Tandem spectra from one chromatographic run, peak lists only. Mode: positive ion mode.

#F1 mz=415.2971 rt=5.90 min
<mz>97.1083 123.0770 123.1141 183.1072 196.0000 214.9918 228.1221 230.2126 268.2266 310.1588 310.1918 325.1133 335.2344 351.1924 363.1605 381.2948 382.0083 412.7667</mz>
<intensity>67 84 88 97 100 64 78 62 69 47 70 62 70 53 64 74 53 62</intensity>

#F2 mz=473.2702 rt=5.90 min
<mz>89.0592 133.0829 189.1600 191.1412 210.1173 215.1746 239.1570 243.2353 247.1645 262.8450 277.0959 349.1830 393.2043 393.3206 394.3192 395.3181 438.3434 470.3225</mz>
<intensity>6 10 7 7 7 6 6 6 9 5 8 5 6 100 19 7 6 6</intensity>

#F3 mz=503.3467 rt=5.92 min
<mz>89.0616 131.0657 133.0826 134.0875 177.1110 205.1446 212.2256 227.0985 305.1419 361.1389 378.7457 410.2802 452.7998 457.3241 481.2549 484.2608 496.3214 503.3529</mz>
<intensity>5 5 15 6 6 5 6 7 5 5 7 5 5 7 6 5 6 100</intensity>

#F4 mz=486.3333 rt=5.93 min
<mz>85.0630 89.0602 133.0798 175.1184 177.1109 191.1111 195.1224 195.1393 247.1734 273.2231 276.1076 289.6942 309.1891 371.2325 383.0732 412.2734 428.3308 486.3354</mz>
<intensity>27 52 18 21 23 18 21 19 19 17 25 20 18 29 20 18 17 100</intensity>

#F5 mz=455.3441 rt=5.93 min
<mz>101.0946 133.0809 177.1277 179.1042 189.1466 191.1184 201.1616 233.1414 307.6992 355.7199 365.1633 371.1668 384.3037 391.1526 433.1941 437.3381 438.3475 439.2279</mz>
<intensity>26 50 27 26 24 35 29 23 26 37 37 23 32 23 22 100 62 23</intensity>

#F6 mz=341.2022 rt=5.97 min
<mz>98.9808 143.0069 209.1168 225.1843 231.1492 239.0786 240.2231 255.1770 278.8479 287.2331 296.1943 301.2142 339.1886 339.2350 341.2071</mz>
<intensity>14 7 5 5 6 3 3 3 4 4 3 4 10 3 100</intensity>

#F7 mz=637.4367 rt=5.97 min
<mz>85.0653 123.0787 147.0999 219.1278 232.1296 273.2204 285.2176 288.2537 319.1844 319.2249 320.2235 341.2039 485.2962 633.4269 633.8880 634.4373 635.3798 635.4423</mz>
<intensity>6 5 10 6 7 11 6 6 8 77 22 9 6 15 6 100 19 33</intensity>

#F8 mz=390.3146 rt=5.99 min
<mz>212.2350 240.2292 241.2331 362.3241 390.3183</mz>
<intensity>6 100 19 6 57</intensity>

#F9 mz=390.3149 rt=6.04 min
<mz>212.2330 240.2300 241.2349 241.2896 362.3247 390.3200</mz>
<intensity>5 100 12 3 7 55</intensity>

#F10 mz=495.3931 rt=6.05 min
<mz>177.1085 212.2356 240.2308 241.2298 254.2457 255.2496 256.2505 448.3604 449.3681 478.3731 479.3747 492.3876 493.3905</mz>
<intensity>4 4 43 9 100 39 6 4 3 56 10 8 14</intensity>

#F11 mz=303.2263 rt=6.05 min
<mz>107.0812 147.0412 173.1288 177.1241 179.1019 193.1182 205.1260 240.2278 241.2375 247.1365 254.2442 256.2165 257.2243 269.2439 274.2769 284.1668 301.2217 303.2289</mz>
<intensity>17 16 17 19 29 22 18 23 24 16 18 20 52 17 20 19 28 100</intensity>

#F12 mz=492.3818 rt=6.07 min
<mz>254.2454 255.2493 448.3641 492.3875</mz>
<intensity>100 17 6 21</intensity>

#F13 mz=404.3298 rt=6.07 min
<mz>254.2456 255.2494 404.3343</mz>
<intensity>100 15 24</intensity>

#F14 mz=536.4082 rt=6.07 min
<mz>254.2460 255.2462 492.3871 493.3408 533.3885 534.3976 536.4158</mz>
<intensity>100 15 12 3 4 5 32</intensity>

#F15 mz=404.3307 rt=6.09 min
<mz>254.2442 255.2486 404.3341</mz>
<intensity>100 13 17</intensity>

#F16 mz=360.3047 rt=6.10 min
<mz>89.0579 175.1141 189.1572 214.0159 225.2112 254.1759 254.2478 269.1389 283.1000 319.2267 321.2342 325.2061 337.1840 360.3060</mz>
<intensity>8 9 19 10 4 9 100 11 9 13 11 8 10 22</intensity>

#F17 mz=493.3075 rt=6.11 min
<mz>133.0861 137.0931 145.1016 165.1605 200.1015 233.2055 243.1082 254.2437 255.2452 397.2415 417.1416 433.3462 449.1172 470.1541 478.3808 479.3730 491.2946 493.3127</mz>
<intensity>3 2 2 2 2 2 2 12 2 2 2 2 2 2 2 2 3 100</intensity>

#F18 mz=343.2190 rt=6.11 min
<mz>172.9512 189.0390 193.0471 226.1500 255.2093 256.2084 298.2244 301.1661 325.0861 325.2135 327.2578 341.2068 341.2674 341.3017</mz>
<intensity>18 13 6 25 7 9 11 19 14 100 12 57 24 15</intensity>

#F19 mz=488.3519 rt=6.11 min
<mz>87.0432 103.0725 115.0523 133.0849 147.0810 148.1115 177.1086 233.1837 273.1827 307.2186 321.2573 359.1938 409.3487 431.7225 471.3317 472.3428 476.3933 488.3569</mz>
<intensity>13 25 11 18 12 12 28 26 12 12 11 19 14 13 49 14 12 100</intensity>

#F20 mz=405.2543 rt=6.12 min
<mz>133.0824 217.1143 231.1583 240.2311 254.2483 255.2464 277.2194 285.2201 317.0653 323.0538 331.1927 339.8469 361.1870 365.1320 367.2620 393.2007 403.2192 405.2562</mz>
<intensity>14 13 18 21 61 27 13 14 10 9 11 16 10 20 15 12 14 100</intensity>

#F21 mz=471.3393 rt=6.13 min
<mz>111.0804 125.0982 133.0948 173.1307 175.0970 185.1323 187.1512 191.1780 201.1618 202.1721 217.1741 261.1803 275.2065 409.3240 425.3497 427.3258 435.3263 454.3398</mz>
<intensity>38 38 44 70 45 59 39 85 99 71 44 90 46 78 43 45 100 48</intensity>

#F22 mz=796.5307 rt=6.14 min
<mz>89.0570 133.0836 145.1213 175.0933 177.1104 178.1171 190.1719 233.1887 253.1458 277.2055 287.1739 288.0246 321.2488 727.9957 779.5214 793.5910 794.5403 796.5374</mz>
<intensity>9 14 6 8 9 8 6 14 8 13 7 7 7 6 8 6 10 100</intensity>

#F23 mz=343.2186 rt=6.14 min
<mz>159.0698 228.1148 232.0370 257.2228 297.2246 316.2827 323.1926 325.1847 325.2134 326.2155 341.1791 341.2117 341.2709 343.2206</mz>
<intensity>21 9 4 16 18 8 16 15 27 16 16 45 25 100</intensity>

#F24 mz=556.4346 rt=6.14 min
<mz>125.1317 133.0835 155.9842 177.1098 185.1993 196.1370 228.1351 229.2134 263.1549 269.1860 273.2378 321.2373 428.3338 435.2333 539.4191 540.4197 554.3840 556.4410</mz>
<intensity>11 41 9 9 9 9 9 21 9 8 10 9 9 9 22 18 9 100</intensity>

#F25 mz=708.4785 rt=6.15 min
<mz>89.0560 119.0460 133.0818 149.0884 165.0904 167.0997 177.1124 209.1160 233.1896 234.1916 277.2182 419.2444 443.2029 481.2693 560.4107 691.4651 706.4424 708.4886</mz>
<intensity>10 4 8 4 6 4 9 7 12 6 14 5 8 4 5 7 9 100</intensity>

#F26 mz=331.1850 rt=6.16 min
<mz>161.1335 180.8617 195.0730 197.0909 203.1056 208.8373 229.1181 239.1194 239.1452 257.2014 261.2197 289.2150 290.0882 296.2192 300.6875 329.2912 329.3244 331.1898</mz>
<intensity>7 5 5 6 29 5 5 6 6 7 5 5 6 8 8 6 5 100</intensity>

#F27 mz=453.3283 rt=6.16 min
<mz>133.0822 144.1048 163.1092 201.1635 205.1537 219.1704 228.1181 232.1239 247.1676 248.1717 323.2190 356.1598 390.3238 409.3034 434.3418 451.2952 451.3624 453.3345</mz>
<intensity>100 66 34 29 37 43 28 27 83 44 33 33 28 41 32 27 44 95</intensity>

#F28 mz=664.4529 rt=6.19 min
<mz>87.0451 89.0548 133.0874 147.0808 178.1149 181.0463 190.1648 272.1465 273.1675 294.2096 325.2100 325.2487 326.2194 341.2061 343.2254 344.2197 345.2357 662.4098</mz>
<intensity>6 9 11 7 9 9 7 7 6 7 35 8 10 11 100 14 8 6</intensity>

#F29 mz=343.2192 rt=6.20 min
<mz>95.0822 131.0827 160.1366 179.1071 193.0967 203.1776 240.2274 257.2246 269.1003 273.0672 303.2366 325.2152 325.3123 326.2242 326.3105 341.2044 341.6906 343.2227</mz>
<intensity>8 9 9 9 8 7 8 7 7 7 9 96 12 22 14 41 9 100</intensity>

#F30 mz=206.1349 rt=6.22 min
<mz>102.0502 162.1055 170.1138 171.0976 171.1244 188.1240 189.1053 189.1262 206.1379</mz>
<intensity>7 20 17 5 11 11 12 19 100</intensity>

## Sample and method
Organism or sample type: Homo sapiens
Mass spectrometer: maXis
Study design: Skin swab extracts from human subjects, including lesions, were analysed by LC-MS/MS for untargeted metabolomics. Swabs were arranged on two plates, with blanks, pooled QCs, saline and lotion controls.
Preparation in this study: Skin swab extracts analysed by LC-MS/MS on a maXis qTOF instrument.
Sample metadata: material: skin swab extract
Project: skin swabs
